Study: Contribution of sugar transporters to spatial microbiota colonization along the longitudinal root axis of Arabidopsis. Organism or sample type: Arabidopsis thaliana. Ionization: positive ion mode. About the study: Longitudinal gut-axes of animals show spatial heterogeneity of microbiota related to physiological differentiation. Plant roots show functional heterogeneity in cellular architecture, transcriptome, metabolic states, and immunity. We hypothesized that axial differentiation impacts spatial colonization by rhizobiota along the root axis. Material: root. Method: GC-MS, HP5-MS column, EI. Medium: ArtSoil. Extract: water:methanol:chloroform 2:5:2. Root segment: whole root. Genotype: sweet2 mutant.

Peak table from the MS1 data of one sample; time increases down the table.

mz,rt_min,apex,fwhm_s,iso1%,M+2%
66.9,13.57,3.0e3,3,-,-
185.0,13.57,2.8e3,3,-,-
242.0,13.57,2.5e3,2,-,-
169.0,13.57,2.0e4,2,21,-
345.1,13.57,9.8e3,2,-,-
331.1,13.57,9.7e3,2,32,-
318.2,13.57,7.8e3,2,-,-
319.1,13.57,7.6e3,2,-,-
317.1,13.57,7.2e3,2,-,-
271.1,13.57,4.9e3,2,-,-
346.1,13.57,4.2e3,3,-,-
175.0,13.57,4.0e3,2,-,-
435.2,13.57,4.0e3,1,-,-
111.0,13.57,3.1e3,3,-,-
270.0,13.57,2.9e3,2,-,-
255.1,13.58,5.8e3,2,-,-
360.1,13.58,2.4e3,2,-,-
253.0,13.59,6.6e3,2,-,-
333.1,13.62,5.1e3,2,31,24
277.1,13.62,3.1e3,2,26,-
204.1,13.64,1.1e4,2,-,-
247.1,13.64,9.5e3,2,29,15
161.0,13.64,3.2e3,2,-,-
186.0,13.64,2.1e3,2,-,-
135.0,13.68,3.5e3,2,-,-
221.0,13.68,1.1e4,2,21,11
317.1,13.68,7.7e3,2,31,-
201.1,13.68,5.0e3,2,-,-
152.0,13.68,3.3e3,3,-,-
310.1,13.68,3.2e3,1,26,21
193.0,13.68,2.3e3,2,-,-
251.1,13.69,7.2e3,1,-,-
140.1,13.69,3.7e3,2,-,-
104.0,13.69,3.5e3,2,-,-
220.1,13.69,2.9e3,2,-,-
252.0,13.69,2.2e3,2,-,-
247.1,13.69,8.8e3,2,-,-
188.0,13.69,6.0e3,2,-,-
257.1,13.69,5.9e3,3,-,-
172.0,13.70,2.6e3,3,-,-
